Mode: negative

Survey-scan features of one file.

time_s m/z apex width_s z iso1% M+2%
262 959.347 1.6e1 3 - - -
262 747.233 1.4e1 6 - - -
262 178.976 1.3e1 6 - - -
263 103.921 1.4e1 10 - - -
263 190.930 6.1e0 4 - - -
263 611.194 3.3e1 4 - - -
263 520.058 1.5e1 3 - - -
263 536.042 9.1e0 2 - - -
263 975.371 9.1e0 5 - - -
264 179.055 4.7e1 4 - - -
264 531.104 4.3e1 4 - - -
264 523.203 3.3e1 3 - - -
264 206.971 1.7e1 6 - - -
264 113.025 1.4e1 3 - - -
264 487.096 1.3e1 3 - - -
264 101.025 2.2e1 3 - - -
264 486.101 1.5e1 4 - - -
265 134.989 1.3e1 18 - - -
266 510.188 4.8e1 6 - - -
266 581.177 2.9e1 4 - - -
266 118.991 7.1e0 5 - - -
267 115.921 1.1e1 10 - - -
267 883.310 5.1e0 5 - - -
268 812.290 1.3e1 3 - - -
268 828.297 4.1e1 3 - - -
268 811.293 1.3e1 4 - - -
268 727.203 1.2e1 3 - - -
269 851.255 2.4e1 4 - - -
269 853.229 8.5e0 5 - - -
269 975.339 7.1e0 4 - - -
269 137.007 3.8e1 6 - - -
269 102.949 2.4e1 5 - - -
271 223.097 2.4e1 3 - - -
271 543.049 4.4e1 4 - - -
271 331.016 2.5e1 4 - - -
271 545.967 1.1e1 3 - - -
272 1008.028 5.0e1 3 - - -
272 137.010 4.9e1 35 - - -
272 519.016 4.0e1 4 - - -
272 980.069 2.7e1 3 - - -
272 285.000 2.1e1 4 - - -
272 627.953 1.4e1 3 - - -
272 154.051 1.2e1 3 - - -
272 100.932 9.1e0 3 - - -
272 152.897 2.3e1 4 - - -
273 562.990 2.5e1 4 - - -
273 501.150 3.6e1 4 - - -
273 630.032 2.7e1 3 - - -
274 473.153 5.6e1 3 - - -
274 486.108 4.5e1 3 - - -
274 528.106 4.1e1 3 - - -
274 754.234 4.5e1 5 - - -
274 520.069 3.4e1 3 - - -
276 116.928 5.0e1 42 - - -
276 428.041 2.1e1 3 - - -
276 414.083 1.9e1 3 - - -
276 611.184 2.1e1 5 - - -
277 178.981 1.5e1 6 - - -
278 218.867 6.1e0 4 - - -
278 455.091 6.1e0 4 - - -
278 953.319 6.1e0 4 - - -
278 657.157 5.6e0 5 - - -
278 795.231 5.1e1 3 - - -
278 101.936 5.1e0 5 - - -
279 976.370 3.8e1 5 - - -
279 907.316 2.3e1 4 - - -
279 183.014 1.8e1 5 - - -
279 1007.346 1.3e1 4 - - -
280 385.104 3.4e1 4 - - -
280 117.929 7.1e0 5 - - -
280 102.951 2.5e1 14 - - -
280 206.973 1.6e1 4 - - -
280 729.231 1.2e1 4 - - -
280 153.087 1.1e1 5 - - -
281 1003.335 9.2e0 5 - - -
281 566.197 2.0e1 6 - - -
282 607.163 6.1e1 4 - - -
282 118.994 1.0e1 5 - - -
282 620.115 3.2e1 4 - - -
282 100.934 9.1e0 8 - - -
283 269.142 1.4e1 3 - - -
283 635.256 9.1e0 3 - - -
284 116.931 4.2e1 6 - - -
284 218.873 1.1e1 5 - - -
284 372.038 1.3e1 10 - - -
285 161.045 1.5e1 3 - - -
285 555.203 1.4e1 5 - - -
285 719.246 1.3e1 3 - - -
285 162.984 1.2e1 8 - - -
286 447.052 2.0e1 5 - - -
286 118.990 9.1e0 5 - - -
286 117.934 7.1e0 3 - - -
286 717.260 4.8e1 6 - - -
286 134.989 1.2e1 6 - - -
286 978.298 6.1e0 6 - - -
287 717.269 5.0e1 8 - - -
287 855.324 4.3e1 4 - - -
287 206.973 1.8e1 4 - - -
287 353.103 6.2e1 3 - - -
287 813.259 9.1e0 2 - - -
287 941.319 4.6e0 3 - - -
288 612.062 1.4e1 3 - - -
288 115.920 1.3e1 8 - - -
288 371.110 3.0e1 4 - - -
288 564.063 2.2e1 4 - - -
288 101.024 1.1e1 8 - - -
289 387.168 5.5e1 4 - - -
289 604.048 5.0e1 4 - - -
289 517.063 4.6e1 5 - - -
289 225.114 4.1e1 4 - - -
289 179.060 4.0e1 3 - - -
289 807.271 3.6e1 4 - - -
289 692.997 1.3e1 3 - - -
289 702.231 1.2e1 4 - - -
289 506.117 2.0e1 3 - - -
289 577.141 1.3e1 6 - - -
290 146.937 1.2e1 3 - - -
291 117.929 1.0e1 5 - - -
291 162.988 1.0e1 4 - - -
292 965.328 4.9e1 5 - - -
292 565.189 3.8e1 2 - - -
292 195.070 3.7e1 4 - - -
293 199.098 5.9e1 3 - - -
293 811.302 1.0e1 4 - - -
294 115.921 1.5e1 3 - - -
294 207.029 6.0e1 5 - - -
294 801.079 5.7e1 4 - - -
294 1077.129 5.3e1 3 - - -
294 1467.140 5.3e1 4 - - -
294 681.140 5.2e1 5 - - -
294 1806.210 5.0e1 3 - - -
294 1058.165 4.5e1 3 - - -
294 1465.124 4.2e1 3 - - -
294 1043.185 4.1e1 3 - - -
294 750.040 2.8e1 6 - - -
294 1147.348 2.1e1 3 - - -
294 121.029 1.5e1 2 - - -
295 440.989 5.3e1 7 - - -
295 1041.174 5.1e1 4 - - -
295 747.042 5.0e1 3 - - -
295 780.049 4.4e1 5 - - -
295 134.023 4.2e1 4 - - -
295 357.134 3.8e1 4 - - -
295 1128.068 3.4e1 4 1 82 -
295 617.044 3.4e1 4 - - -
295 152.047 2.6e1 3 - - -
295 1093.302 2.5e1 3 - - -
295 116.010 2.3e1 3 - - -
295 585.115 2.2e1 4 - - -
295 710.127 2.0e1 3 - - -
295 504.144 1.6e1 7 - - -
295 768.027 4.3e1 3 - - -
295 342.108 3.9e1 4 - - -
295 433.115 3.3e1 3 - - -
295 480.000 3.3e1 6 - - -
295 595.119 2.3e1 4 - - -
295 769.044 1.9e1 3 - - -
295 1093.109 1.8e1 4 - - -
295 148.049 1.3e1 5 - - -
296 823.291 3.8e1 4 1 45 -
296 753.213 3.1e1 5 - - -
296 770.026 2.2e1 4 - - -
296 119.014 1.4e1 3 - - -
296 357.128 4.8e1 5 - - -
296 699.111 3.8e1 4 - - -
296 481.994 2.9e1 5 - - -
296 457.978 1.9e1 6 - - -
297 351.156 5.9e1 4 - - -
297 555.918 2.0e1 4 - - -
297 537.316 1.8e1 5 - - -
297 482.981 1.4e1 7 - - -
298 577.143 5.0e1 4 - - -
298 680.131 4.3e1 5 - - -
298 724.125 1.4e1 3 - - -
298 102.948 1.2e1 5 - - -
299 463.936 3.7e1 3 - - -
299 1125.040 3.6e1 4 - - -
299 402.121 3.1e1 5 - - -
299 873.252 2.0e1 4 - - -
299 223.425 1.4e1 4 - - -
299 121.027 1.3e1 4 - - -
299 1126.054 5.4e1 3 - - -
299 187.943 4.9e1 4 - - -
299 1128.061 3.6e1 3 - - -
299 465.930 3.1e1 8 - - -
299 231.935 3.0e1 5 - - -
299 780.060 2.1e1 3 - - -
299 757.035 2.0e1 6 - - -
299 959.328 1.8e1 4 - - -
299 115.923 1.7e1 12 - - -
299 479.111 1.6e1 4 - - -
299 801.004 1.3e1 5 - - -
299 227.936 1.1e1 4 - - -
299 987.335 1.0e1 5 - - -
300 134.021 4.9e1 3 - - -
300 392.989 4.2e1 2 - - -
300 338.066 4.2e1 5 - - -
300 728.040 4.1e1 3 - - -
300 143.951 3.9e1 4 - - -
300 340.078 3.3e1 4 - - -
